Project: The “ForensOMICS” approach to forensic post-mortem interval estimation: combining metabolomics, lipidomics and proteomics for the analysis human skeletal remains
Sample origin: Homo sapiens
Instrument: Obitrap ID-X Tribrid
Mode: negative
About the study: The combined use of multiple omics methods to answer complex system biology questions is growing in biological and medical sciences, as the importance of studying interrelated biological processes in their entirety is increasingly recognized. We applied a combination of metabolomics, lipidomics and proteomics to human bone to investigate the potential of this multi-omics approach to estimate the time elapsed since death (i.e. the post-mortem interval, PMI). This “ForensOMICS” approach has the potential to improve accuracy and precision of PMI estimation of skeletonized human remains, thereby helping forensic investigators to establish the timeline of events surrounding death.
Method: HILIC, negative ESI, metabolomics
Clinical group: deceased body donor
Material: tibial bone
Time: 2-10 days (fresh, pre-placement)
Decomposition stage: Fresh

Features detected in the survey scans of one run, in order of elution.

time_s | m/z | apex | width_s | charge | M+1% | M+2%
686 | 583.882 | 2.9e4 | 28 | - | - | -
686 | 500.849 | 4.9e4 | 81 | - | - | -
687 | 750.695 | 4.5e4 | 4 | 1 | 36 | -
688 | 526.849 | 3.2e4 | 87 | - | - | -
689 | 438.872 | 5.3e4 | 84 | - | - | -
692 | 846.752 | 3.4e4 | 5 | - | - | -
694 | 812.724 | 3.2e4 | 5 | - | - | -
695 | 436.875 | 1.4e5 | 87 | - | - | -
695 | 412.121 | 7.5e4 | 57 | - | - | -
695 | 838.739 | 6.7e4 | 6 | 1 | 74 | 45
695 | 364.876 | 4.9e4 | 57 | - | - | -
695 | 462.878 | 3.4e4 | 56 | - | - | -
696 | 358.859 | 3.9e4 | 54 | - | - | -
696 | 502.848 | 3.1e4 | 35 | - | - | -
696 | 874.784 | 2.9e4 | 9 | 1 | 70 | -
698 | 796.737 | 5.4e4 | 5 | 1 | 53 | -
698 | 515.895 | 3.4e4 | 16 | - | - | -
698 | 532.864 | 2.9e4 | 23 | - | - | -
698 | 706.816 | 4.1e4 | 80 | - | - | -
698 | 786.708 | 2.8e4 | 6 | - | - | -
699 | 752.711 | 3.9e4 | 6 | 1 | 57 | -
699 | 634.820 | 5.8e4 | 71 | - | - | -
699 | 774.803 | 3.1e4 | 69 | - | - | -
699 | 377.243 | 3.0e4 | 214 | - | - | -
700 | 646.853 | 6.3e4 | 79 | - | - | -
700 | 510.879 | 1.2e5 | 84 | - | - | -
700 | 588.895 | 1.0e5 | 87 | - | - | -
700 | 564.818 | 4.3e4 | 40 | - | - | -
701 | 568.835 | 5.2e4 | 68 | - | - | -
701 | 630.807 | 4.9e4 | 68 | - | - | -
701 | 636.822 | 4.5e4 | 23 | - | - | -
701 | 484.328 | 3.0e4 | 14 | - | - | -
701 | 428.843 | 2.9e4 | 82 | - | - | -
701 | 937.626 | 1.0e5 | 107 | - | - | -
701 | 939.627 | 5.0e4 | 20 | - | - | -
702 | 517.298 | 5.8e4 | 20 | - | - | -
702 | 786.840 | 4.9e4 | 76 | - | - | -
702 | 432.863 | 4.8e4 | 78 | - | - | -
702 | 903.599 | 3.7e4 | 16 | - | - | -
702 | 998.686 | 3.1e4 | 14 | - | - | -
703 | 909.677 | 1.3e5 | 17 | - | - | -
703 | 944.620 | 4.3e4 | 12 | - | - | -
703 | 766.781 | 3.7e4 | 21 | - | - | -
703 | 947.650 | 2.7e4 | 14 | - | - | -
703 | 640.837 | 1.0e5 | 80 | - | - | -
703 | 708.824 | 7.8e4 | 77 | - | - | -
703 | 937.699 | 3.4e4 | 15 | 1 | 61 | -
703 | 434.860 | 3.3e4 | 9 | - | - | -
703 | 558.806 | 2.7e4 | 13 | - | - | -
704 | 395.907 | 3.1e4 | 85 | - | - | -
704 | 782.828 | 3.1e4 | 21 | - | - | -
705 | 578.866 | 9.6e4 | 82 | - | - | -
705 | 895.652 | 6.6e4 | 18 | - | - | -
705 | 978.760 | 5.9e4 | 13 | 1 | 79 | -
705 | 946.648 | 4.2e4 | 14 | - | - | -
705 | 570.841 | 3.5e4 | 86 | - | - | -
706 | 894.649 | 6.8e4 | 18 | - | - | -
706 | 720.408 | 3.7e4 | 4 | 1 | 56 | 40
706 | 1005.797 | 3.5e4 | 17 | - | - | -
706 | 386.860 | 2.8e4 | 59 | - | - | -
706 | 1091.844 | 2.7e4 | 17 | 1 | 79 | 99
706 | 439.282 | 7.7e4 | 17 | - | - | -
706 | 370.885 | 5.2e4 | 113 | - | - | -
706 | 936.696 | 3.9e4 | 14 | - | - | -
706 | 632.806 | 3.1e4 | 63 | - | - | -
707 | 825.584 | 1.1e5 | 20 | - | - | -
707 | 977.757 | 6.9e4 | 15 | - | - | -
707 | 530.865 | 3.5e4 | 82 | - | - | -
707 | 997.683 | 3.1e4 | 18 | - | - | -
707 | 366.873 | 2.8e4 | 75 | - | - | -
707 | 848.768 | 9.5e4 | 5 | 1 | 68 | 21
707 | 911.677 | 8.3e4 | 17 | - | - | -
707 | 838.739 | 4.3e4 | 3 | 1 | 57 | -
707 | 772.795 | 3.3e4 | 21 | - | - | -
708 | 945.644 | 5.7e4 | 18 | - | - | -
708 | 822.752 | 4.0e4 | 4 | 1 | 58 | -
708 | 496.831 | 3.4e4 | 80 | - | - | -
708 | 874.783 | 2.7e4 | 5 | 1 | 64 | -
708 | 494.834 | 5.1e4 | 79 | - | - | -
708 | 574.847 | 4.6e4 | 82 | - | - | -
710 | 506.860 | 4.9e4 | 83 | - | - | -
710 | 714.841 | 4.2e4 | 23 | - | - | -
712 | 512.876 | 3.9e4 | 36 | - | - | -
712 | 504.863 | 1.4e5 | 84 | 1 | 7 | -
713 | 376.902 | 4.5e4 | 89 | - | - | -
713 | 360.856 | 2.7e4 | 36 | - | - | -
722 | 876.799 | 3.6e4 | 5 | 1 | 64 | 23
722 | 850.783 | 2.8e4 | 5 | 1 | 75 | -
725 | 430.858 | 4.3e4 | 20 | - | - | -
727 | 780.742 | 4.1e4 | 5 | 1 | 63 | -
727 | 374.905 | 1.2e5 | 20 | - | - | -
727 | 492.897 | 2.8e4 | 20 | - | - | -
728 | 464.877 | 3.4e4 | 20 | - | - | -
728 | 570.841 | 3.4e4 | 18 | - | - | -
728 | 515.895 | 3.0e4 | 19 | 1 | 43 | -
728 | 634.820 | 5.4e4 | 17 | - | - | -
728 | 780.823 | 4.9e4 | 15 | - | - | -
728 | 638.829 | 3.7e4 | 18 | - | - | -
728 | 710.822 | 3.1e4 | 15 | - | - | -
729 | 795.592 | 7.9e4 | 15 | 1 | 71 | -
729 | 566.832 | 6.0e4 | 18 | - | - | -
729 | 498.845 | 5.6e4 | 19 | - | - | -
729 | 432.863 | 4.8e4 | 18 | - | - | -
729 | 946.648 | 3.9e4 | 13 | - | - | -
729 | 726.384 | 3.9e4 | 16 | - | - | -
729 | 823.619 | 3.4e4 | 16 | - | - | -
729 | 496.831 | 3.1e4 | 18 | - | - | -
729 | 828.584 | 2.9e4 | 15 | - | - | -
729 | 826.586 | 6.3e4 | 16 | - | - | -
729 | 364.876 | 5.1e4 | 18 | - | - | -
729 | 444.889 | 4.2e4 | 17 | - | - | -
729 | 512.876 | 3.4e4 | 17 | - | - | -
729 | 428.843 | 3.0e4 | 19 | - | - | -
729 | 997.683 | 3.0e4 | 16 | 1 | 76 | 61
730 | 640.837 | 9.1e4 | 16 | 1 | 14 | -
730 | 630.807 | 4.5e4 | 16 | - | - | -
730 | 606.321 | 3.3e4 | 16 | - | - | -
730 | 526.849 | 3.2e4 | 19 | - | - | -
730 | 720.408 | 3.1e4 | 12 | - | - | -
731 | 797.591 | 5.1e4 | 15 | - | - | -
731 | 714.841 | 4.0e4 | 16 | - | - | -
731 | 786.840 | 4.0e4 | 16 | - | - | -
731 | 684.337 | 3.3e4 | 16 | 1 | 53 | -
732 | 588.895 | 9.2e4 | 18 | - | - | -
732 | 564.818 | 3.7e4 | 16 | - | - | -
732 | 642.834 | 3.7e4 | 17 | - | - | -
732 | 409.289 | 3.0e4 | 15 | - | - | -
732 | 706.816 | 4.3e4 | 16 | - | - | -
732 | 698.794 | 3.7e4 | 16 | - | - | -
732 | 704.809 | 3.5e4 | 17 | - | - | -
732 | 766.781 | 3.3e4 | 15 | - | - | -
733 | 562.821 | 5.0e4 | 17 | - | - | -
734 | 370.242 | 4.3e4 | 15 | - | - | -
734 | 650.866 | 1.2e5 | 17 | - | - | -
734 | 825.584 | 7.9e4 | 15 | - | - | -
734 | 977.758 | 5.5e4 | 14 | 1 | 85 | 65
734 | 945.645 | 5.4e4 | 15 | - | - | -
734 | 560.347 | 5.2e4 | 15 | - | - | -
734 | 936.696 | 4.5e4 | 13 | - | - | -
734 | 831.561 | 3.5e4 | 12 | - | - | -
734 | 852.603 | 3.2e4 | 14 | - | - | -
734 | 774.803 | 3.1e4 | 16 | - | - | -
734 | 649.371 | 2.9e4 | 15 | - | - | -
734 | 798.592 | 2.8e4 | 15 | - | - | -
734 | 681.506 | 2.8e4 | 14 | - | - | -
734 | 580.864 | 2.8e4 | 18 | - | - | -
735 | 753.545 | 4.9e4 | 15 | - | - | -
735 | 574.847 | 4.7e4 | 18 | - | - | -
735 | 776.811 | 4.4e4 | 16 | - | - | -
735 | 770.794 | 3.3e4 | 16 | - | - | -
735 | 468.895 | 2.9e4 | 20 | - | - | -
735 | 755.544 | 2.7e4 | 15 | - | - | -
735 | 869.630 | 1.4e5 | 15 | 1 | 60 | -
735 | 954.845 | 4.3e4 | 6 | 1 | 66 | -
735 | 838.780 | 3.0e4 | 13 | - | - | -
735 | 660.398 | 2.9e4 | 17 | - | - | -
736 | 442.892 | 1.3e5 | 19 | 1 | 11 | -
736 | 881.662 | 7.7e4 | 77 | - | - | -
736 | 910.680 | 7.6e4 | 15 | - | - | -
736 | 827.583 | 5.3e4 | 15 | - | - | -
736 | 500.849 | 5.1e4 | 18 | - | - | -
736 | 636.822 | 4.0e4 | 16 | 2 | 48 | -
736 | 903.599 | 3.9e4 | 13 | - | - | -
736 | 560.884 | 3.0e4 | 16 | - | - | -
736 | 782.828 | 3.0e4 | 14 | - | - | -
737 | 576.861 | 1.1e5 | 19 | - | - | -
737 | 911.677 | 7.6e4 | 15 | 1 | 58 | -
737 | 439.282 | 6.5e4 | 15 | 1 | 30 | 44
737 | 708.824 | 6.2e4 | 16 | - | - | -
737 | 646.853 | 6.1e4 | 16 | - | - | -
737 | 702.807 | 4.4e4 | 16 | - | - | -
737 | 366.873 | 2.7e4 | 19 | - | - | -
737 | 712.836 | 6.5e4 | 16 | 1 | 17 | -
737 | 648.368 | 4.0e4 | 17 | - | - | -
737 | 754.547 | 3.1e4 | 15 | - | - | -
738 | 510.879 | 1.1e5 | 18 | 1 | 10 | -
738 | 909.677 | 1.1e5 | 15 | - | - | -
738 | 578.866 | 8.4e4 | 17 | - | - | -
738 | 508.347 | 7.6e4 | 16 | 1 | 45 | -
738 | 894.649 | 5.9e4 | 13 | 1 | 64 | -
738 | 530.865 | 3.5e4 | 18 | - | - | -
738 | 411.268 | 3.5e4 | 15 | - | - | -
738 | 644.849 | 1.0e5 | 18 | - | - | -
738 | 718.853 | 6.9e4 | 17 | - | - | -
738 | 568.835 | 5.3e4 | 17 | - | - | -
738 | 656.883 | 5.2e4 | 16 | - | - | -
738 | 916.669 | 2.8e4 | 7 | - | - | -
739 | 572.849 | 1.2e5 | 18 | - | - | -
739 | 506.860 | 4.6e4 | 18 | - | - | -
739 | 594.836 | 3.3e4 | 18 | - | - | -
739 | 632.805 | 3.1e4 | 16 | - | - | -
739 | 724.870 | 2.9e4 | 16 | - | - | -
739 | 494.834 | 5.1e4 | 18 | - | - | -
739 | 426.846 | 4.0e4 | 19 | - | - | -
746 | 927.762 | 4.3e4 | 5 | 1 | 69 | 30
746 | 406.269 | 1.3e5 | 10 | - | - | -
746 | 359.261 | 4.7e4 | 10 | 1 | 26 | -
746 | 901.746 | 4.2e4 | 6 | 1 | 56 | 17
751 | 1053.881 | 8.0e4 | 7 | 1 | 72 | -
752 | 430.926 | 3.0e4 | 19 | - | - | -
752 | 424.909 | 3.0e4 | 22 | - | - | -
752 | 438.872 | 4.6e4 | 19 | - | - | -
753 | 412.121 | 6.5e4 | 20 | - | - | -
753 | 368.081 | 5.7e4 | 21 | - | - | -
753 | 364.876 | 4.3e4 | 19 | - | - | -
753 | 496.831 | 3.4e4 | 19 | - | - | -
753 | 366.873 | 3.2e4 | 19 | - | - | -
753 | 825.584 | 3.1e4 | 17 | - | - | -
753 | 574.847 | 4.6e4 | 18 | - | - | -
754 | 520.908 | 1.4e5 | 19 | - | - | -
754 | 642.835 | 3.7e4 | 17 | - | - | -
755 | 432.863 | 5.0e4 | 18 | - | - | -
755 | 564.818 | 3.2e4 | 18 | - | - | -
755 | 517.298 | 6.5e4 | 19 | - | - | -
757 | 436.875 | 1.4e5 | 19 | 1 | 8 | -
757 | 370.885 | 5.1e4 | 20 | - | - | -
757 | 997.683 | 2.9e4 | 19 | - | - | -
758 | 458.861 | 3.0e4 | 21 | - | - | -
758 | 494.834 | 4.8e4 | 18 | - | - | -
759 | 1026.688 | 3.1e4 | 20 | - | - | -
759 | 559.344 | 1.3e5 | 18 | 1 | 35 | 8
759 | 374.905 | 1.3e5 | 19 | - | - | -
759 | 650.866 | 1.2e5 | 18 | - | - | -
759 | 572.849 | 1.2e5 | 18 | - | - | -
759 | 718.853 | 7.0e4 | 16 | 1 | 20 | -
759 | 956.861 | 5.8e4 | 6 | 1 | 68 | -
759 | 530.368 | 5.1e4 | 18 | - | - | -
759 | 726.385 | 3.7e4 | 12 | 1 | 68 | -
759 | 684.337 | 3.3e4 | 18 | - | - | -
759 | 526.849 | 3.1e4 | 19 | - | - | -
760 | 510.879 | 1.2e5 | 19 | - | - | -
760 | 498.845 | 5.1e4 | 19 | - | - | -
760 | 656.883 | 5.0e4 | 18 | - | - | -
760 | 370.242 | 4.4e4 | 16 | - | - | -
760 | 430.858 | 4.2e4 | 19 | - | - | -
760 | 462.877 | 3.2e4 | 19 | - | - | -
760 | 447.907 | 3.1e4 | 20 | - | - | -
760 | 464.876 | 3.1e4 | 21 | - | - | -
760 | 930.845 | 2.9e4 | 9 | 1 | 62 | -
760 | 832.655 | 2.9e4 | 11 | - | - | -
760 | 492.897 | 2.8e4 | 15 | - | - | -
761 | 704.809 | 3.8e4 | 16 | - | - | -
761 | 626.793 | 3.4e4 | 9 | - | - | -
761 | 710.822 | 2.9e4 | 17 | - | - | -
761 | 938.628 | 7.8e4 | 27 | - | - | -
761 | 780.823 | 3.7e4 | 18 | - | - | -
761 | 706.816 | 3.7e4 | 18 | - | - | -
762 | 482.331 | 8.1e4 | 11 | - | - | -
762 | 483.326 | 8.0e4 | 15 | 1 | 40 | -
762 | 646.854 | 5.6e4 | 16 | - | - | -
762 | 500.849 | 5.5e4 | 18 | - | - | -
762 | 358.859 | 4.1e4 | 19 | - | - | -
762 | 766.781 | 3.9e4 | 10 | - | - | -
762 | 873.608 | 3.9e4 | 17 | 1 | 65 | -
762 | 768.781 | 3.1e4 | 10 | - | - | -
762 | 660.399 | 3.0e4 | 12 | - | - | -
762 | 394.261 | 1.0e5 | 16 | 1 | 27 | -
762 | 636.822 | 4.9e4 | 17 | - | - | -
762 | 638.828 | 4.2e4 | 17 | - | - | -
762 | 570.840 | 3.7e4 | 19 | - | - | -
762 | 434.860 | 3.3e4 | 18 | - | - | -
762 | 774.802 | 3.0e4 | 14 | - | - | -
762 | 831.561 | 2.9e4 | 18 | - | - | -
763 | 795.592 | 8.3e4 | 15 | 1 | 64 | 63
763 | 444.889 | 4.5e4 | 18 | - | - | -
763 | 376.902 | 4.5e4 | 19 | - | - | -
763 | 770.794 | 3.4e4 | 16 | - | - | -
763 | 755.544 | 3.1e4 | 14 | 1 | 64 | -
763 | 1092.846 | 3.0e4 | 7 | - | - | -
763 | 916.670 | 2.8e4 | 10 | 1 | 72 | -
763 | 588.895 | 9.8e4 | 19 | - | - | -
763 | 640.837 | 9.7e4 | 18 | 1 | 14 | -
763 | 945.645 | 7.4e4 | 10 | 1 | 77 | -
763 | 712.836 | 7.1e4 | 18 | 1 | 18 | 58
763 | 568.836 | 6.4e4 | 17 | - | - | -
763 | 698.794 | 4.6e4 | 16 | - | - | -
763 | 1093.843 | 4.0e4 | 5 | 1 | 50 | -
763 | 987.693 | 3.7e4 | 15 | 1 | 72 | -
763 | 502.849 | 3.5e4 | 17 | - | - | -
763 | 558.806 | 3.0e4 | 16 | - | - | -
764 | 576.861 | 1.3e5 | 19 | 1 | 15 | 73
764 | 508.347 | 1.1e5 | 15 | 1 | 30 | -
764 | 977.758 | 1.0e5 | 7 | 1 | 66 | 66
764 | 708.824 | 6.9e4 | 17 | - | - | -
764 | 566.832 | 6.4e4 | 18 | - | - | -
764 | 506.860 | 4.9e4 | 18 | - | - | -
764 | 936.696 | 4.7e4 | 9 | 1 | 77 | 39
764 | 409.289 | 3.8e4 | 9 | - | - | -
764 | 1077.835 | 3.7e4 | 16 | - | - | -
764 | 632.806 | 3.1e4 | 16 | - | - | -
764 | 700.793 | 3.0e4 | 17 | - | - | -
764 | 466.301 | 3.0e4 | 16 | - | - | -
764 | 724.870 | 2.8e4 | 16 | - | - | -
764 | 844.798 | 2.8e4 | 15 | - | - | -
765 | 894.650 | 8.3e4 | 10 | 1 | 59 | 49
765 | 439.282 | 7.5e4 | 10 | 1 | 38 | 35
765 | 753.545 | 5.4e4 | 15 | 1 | 64 | -
765 | 426.846 | 4.8e4 | 18 | - | - | -
765 | 702.807 | 4.6e4 | 17 | - | - | -
765 | 1091.843 | 4.5e4 | 6 | - | - | -
765 | 786.840 | 4.4e4 | 16 | - | - | -
765 | 630.807 | 4.4e4 | 16 | - | - | -
765 | 580.863 | 4.0e4 | 11 | - | - | -
765 | 530.865 | 3.2e4 | 19 | 2 | 79 | -
765 | 1050.799 | 3.1e4 | 7 | - | - | -
765 | 594.837 | 3.0e4 | 19 | - | - | -
765 | 1121.885 | 2.8e4 | 14 | - | - | -
765 | 1049.797 | 2.7e4 | 7 | - | - | -
765 | 644.848 | 1.0e5 | 18 | - | - | -
765 | 634.820 | 5.9e4 | 18 | - | - | -
765 | 562.821 | 5.2e4 | 18 | - | - | -
765 | 648.368 | 4.9e4 | 16 | 1 | 47 | -
765 | 776.811 | 4.2e4 | 16 | - | - | -
765 | 512.877 | 3.8e4 | 18 | - | - | -
765 | 990.791 | 2.9e4 | 11 | - | - | -
765 | 498.914 | 2.8e4 | 19 | - | - | -
766 | 606.322 | 3.4e4 | 17 | 1 | 55 | -
767 | 504.862 | 1.4e5 | 19 | - | - | -
767 | 442.892 | 1.4e5 | 19 | - | - | -
767 | 411.268 | 4.2e4 | 16 | - | - | -
767 | 848.809 | 3.4e4 | 11 | - | - | -
772 | 929.777 | 5.0e4 | 5 | 1 | 61 | 22
772 | 359.261 | 4.7e4 | 8 | - | - | -
772 | 903.762 | 3.3e4 | 5 | 1 | 70 | 23
781 | 894.650 | 8.1e4 | 10 | - | - | -
781 | 848.809 | 3.0e4 | 13 | - | - | -
783 | 895.653 | 6.0e4 | 13 | - | - | -
784 | 945.645 | 7.9e4 | 12 | 1 | 68 | -
784 | 871.631 | 3.9e4 | 10 | - | - | -
785 | 441.279 | 3.5e4 | 19 | - | - | -
785 | 947.648 | 2.8e4 | 10 | - | - | -
786 | 979.672 | 9.1e4 | 55 | - | - | -
788 | 681.505 | 3.1e4 | 20 | - | - | -
789 | 980.760 | 5.5e4 | 17 | 1 | 35 | -
789 | 509.350 | 4.0e4 | 20 | - | - | -
789 | 988.695 | 3.7e4 | 20 | 1 | 65 | -
789 | 826.586 | 3.0e4 | 17 | 1 | 82 | -
790 | 466.301 | 3.3e4 | 19 | - | - | -
791 | 797.591 | 6.7e4 | 19 | - | - | -
791 | 937.699 | 4.3e4 | 18 | - | - | -
791 | 650.366 | 3.1e4 | 19 | - | - | -
791 | 796.594 | 5.8e4 | 18 | - | - | -
791 | 1091.844 | 5.6e4 | 17 | 1 | 90 | -
791 | 825.584 | 3.3e4 | 18 | - | - | -
791 | 421.278 | 2.8e4 | 15 | - | - | -
792 | 484.328 | 4.1e4 | 19 | - | - | -
793 | 979.758 | 8.5e4 | 17 | - | - | -
793 | 1093.844 | 4.7e4 | 16 | - | - | -
793 | 753.545 | 7.6e4 | 17 | 1 | 59 | 48
793 | 936.696 | 6.3e4 | 17 | - | - | -
793 | 1049.797 | 5.1e4 | 12 | 1 | 76 | 76
793 | 798.592 | 3.3e4 | 19 | - | - | -
793 | 552.792 | 3.1e4 | 9 | - | - | -
793 | 844.798 | 2.9e4 | 20 | - | - | -
794 | 795.592 | 9.1e4 | 19 | - | - | -
794 | 482.331 | 8.1e4 | 19 | - | - | -
794 | 980.675 | 7.4e4 | 24 | 1 | 66 | -
794 | 987.693 | 6.9e4 | 13 | - | - | -
794 | 873.607 | 5.8e4 | 8 | 1 | 67 | 30
794 | 409.289 | 5.6e4 | 19 | - | - | -
794 | 831.561 | 5.3e4 | 13 | 1 | 65 | -
794 | 440.284 | 3.4e4 | 13 | - | - | -
795 | 978.760 | 9.6e4 | 17 | - | - | -
795 | 958.715 | 2.9e4 | 16 | 1 | 60 | -
795 | 1109.854 | 2.8e4 | 19 | - | - | -
806 | 938.700 | 3.8e4 | 17 | - | - | -
809 | 848.809 | 3.2e4 | 19 | - | - | -
809 | 583.882 | 2.8e4 | 46 | - | - | -
811 | 651.869 | 3.0e4 | 28 | - | - | -
812 | 923.709 | 5.8e4 | 23 | - | - | -
812 | 1069.731 | 3.0e4 | 24 | - | - | -
816 | 1078.837 | 4.3e4 | 42 | - | - | -
816 | 473.253 | 3.2e4 | 19 | - | - | -
816 | 873.699 | 3.0e4 | 24 | - | - | -
816 | 988.696 | 6.9e4 | 16 | 1 | 47 | -
816 | 936.696 | 6.8e4 | 25 | 1 | 78 | -
816 | 1067.807 | 3.7e4 | 6 | - | - | -
818 | 727.387 | 3.7e4 | 18 | - | - | -
818 | 1079.837 | 3.3e4 | 40 | - | - | -
819 | 913.678 | 4.5e4 | 22 | 1 | 35 | -
820 | 987.693 | 7.5e4 | 23 | - | - | -
822 | 958.716 | 3.1e4 | 26 | - | - | -
822 | 946.650 | 2.9e4 | 20 | - | - | -
827 | 980.760 | 6.5e4 | 60 | - | - | -
829 | 1077.834 | 6.0e4 | 42 | - | - | -
834 | 1118.862 | 2.7e4 | 38 | - | - | -
836 | 1056.776 | 2.9e4 | 56 | - | - | -
836 | 990.791 | 4.3e4 | 48 | - | - | -
836 | 895.652 | 3.0e4 | 18 | - | - | -
841 | 978.760 | 1.2e5 | 59 | 1 | 93 | -
841 | 989.790 | 1.0e5 | 62 | - | - | -
841 | 1181.894 | 2.8e4 | 3 | - | - | -
842 | 1055.773 | 3.8e4 | 60 | - | - | -
848 | 981.760 | 3.3e4 | 57 | - | - | -
859 | 1119.880 | 8.3e4 | 74 | - | - | -
861 | 1109.854 | 4.0e4 | 50 | - | - | -
863 | 946.649 | 2.7e4 | 15 | - | - | -
866 | 1120.884 | 7.3e4 | 68 | 1 | 55 | 38
868 | 1110.857 | 3.6e4 | 64 | - | - | -
872 | 1111.854 | 3.6e4 | 55 | - | - | -
888 | 1055.863 | 2.8e4 | 12 | 1 | 82 | -
